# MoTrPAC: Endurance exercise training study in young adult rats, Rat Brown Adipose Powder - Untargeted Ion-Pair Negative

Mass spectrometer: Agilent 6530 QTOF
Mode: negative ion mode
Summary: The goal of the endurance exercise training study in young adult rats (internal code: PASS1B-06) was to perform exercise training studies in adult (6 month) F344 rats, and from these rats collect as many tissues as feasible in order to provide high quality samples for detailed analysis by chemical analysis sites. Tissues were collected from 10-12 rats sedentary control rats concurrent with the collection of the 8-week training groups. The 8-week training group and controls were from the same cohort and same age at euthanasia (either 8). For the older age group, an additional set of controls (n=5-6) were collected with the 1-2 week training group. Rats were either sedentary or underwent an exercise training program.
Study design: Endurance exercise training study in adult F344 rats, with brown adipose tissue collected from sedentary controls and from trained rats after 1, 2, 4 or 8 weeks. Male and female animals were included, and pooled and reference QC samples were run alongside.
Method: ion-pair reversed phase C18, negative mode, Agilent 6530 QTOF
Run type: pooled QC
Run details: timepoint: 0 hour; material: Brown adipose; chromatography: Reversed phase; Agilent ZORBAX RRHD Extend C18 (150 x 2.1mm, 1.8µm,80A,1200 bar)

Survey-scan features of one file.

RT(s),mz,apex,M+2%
852,994.015,2.4e3,-
852,971.002,2.2e3,-
852,965.000,2.2e3,-
853,1122.979,4.6e3,-
853,283.125,4.1e3,-
853,1182.998,4.0e3,-
853,1195.002,3.4e3,-
853,1155.000,3.4e3,-
853,1149.001,3.4e3,-
853,1181.001,3.3e3,-
853,1193.004,3.3e3,-
853,1188.999,3.3e3,-
853,1158.999,3.3e3,-
853,1134.999,3.3e3,-
853,1177.003,3.2e3,-
853,1011.000,3.2e3,-
853,1072.995,3.2e3,-
853,1042.004,3.1e3,-
853,910.964,3.0e3,-
853,1099.002,2.9e3,-
853,1040.993,2.6e3,-
853,1148.021,2.6e3,-
853,1084.020,2.5e3,-
853,946.990,2.4e3,-
853,467.264,2.4e3,-
854,553.277,4.7e3,-
854,496.289,3.9e3,-
854,1175.000,3.5e3,-
854,1111.006,3.3e3,-
854,1091.000,3.3e3,-
854,1153.008,3.3e3,-
854,1086.997,3.2e3,-
854,1101.002,3.1e3,-
854,958.986,2.5e3,-
854,352.230,2.4e3,-
854,586.297,2.2e3,-
855,1160.997,3.7e3,-
855,1131.000,3.6e3,-
855,1092.996,3.4e3,-
855,1128.999,3.3e3,-
855,1090.989,3.3e3,-
855,1163.000,3.0e3,-
855,1082.989,3.0e3,-
855,415.334,2.9e3,-
855,1034.992,2.9e3,-
855,1064.993,2.9e3,-
855,964.985,2.8e3,-
855,1000.992,2.6e3,-
855,990.989,2.6e3,-
855,968.989,2.5e3,-
855,962.985,2.2e3,-
855,974.988,2.2e3,-
856,992.254,5.4e3,-
856,952.996,5.2e3,39
856,1124.004,3.8e3,-
856,1165.000,3.7e3,-
856,1172.999,3.4e3,-
856,1196.012,3.3e3,-
856,1136.012,3.3e3,-
856,1094.997,3.3e3,-
856,1052.993,3.2e3,-
856,1098.989,3.1e3,-
856,1032.991,3.0e3,-
856,1074.993,2.9e3,-
856,1020.994,2.8e3,-
856,990.002,2.7e3,-
856,998.002,2.6e3,-
856,771.150,2.3e3,-
856,994.992,2.3e3,-
857,434.267,7.7e3,-
857,1037.988,5.5e3,65
857,1191.000,3.6e3,-
857,1138.998,3.5e3,-
857,1197.001,3.4e3,-
857,1156.013,3.2e3,-
857,1112.018,3.1e3,-
857,1052.006,3.1e3,-
857,1134.026,2.9e3,-
857,1050.993,2.8e3,-
857,1004.001,2.7e3,-
857,1006.980,2.6e3,-
857,686.177,2.6e3,-
857,295.214,2.5e3,-
857,516.230,2.4e3,-
857,542.293,2.2e3,-
857,1014.236,2.2e3,-
858,401.881,1.2e4,-
858,316.908,6.3e3,-
858,1184.011,3.9e3,80
858,1179.001,3.6e3,-
858,1009.997,3.6e3,-
858,1100.003,3.6e3,-
858,1120.993,3.6e3,-
858,1108.005,3.6e3,-
858,1166.995,3.6e3,97
858,1142.008,3.3e3,-
858,1116.005,3.3e3,-
858,1128.007,3.2e3,-
858,1190.012,3.2e3,-
858,995.988,3.0e3,-
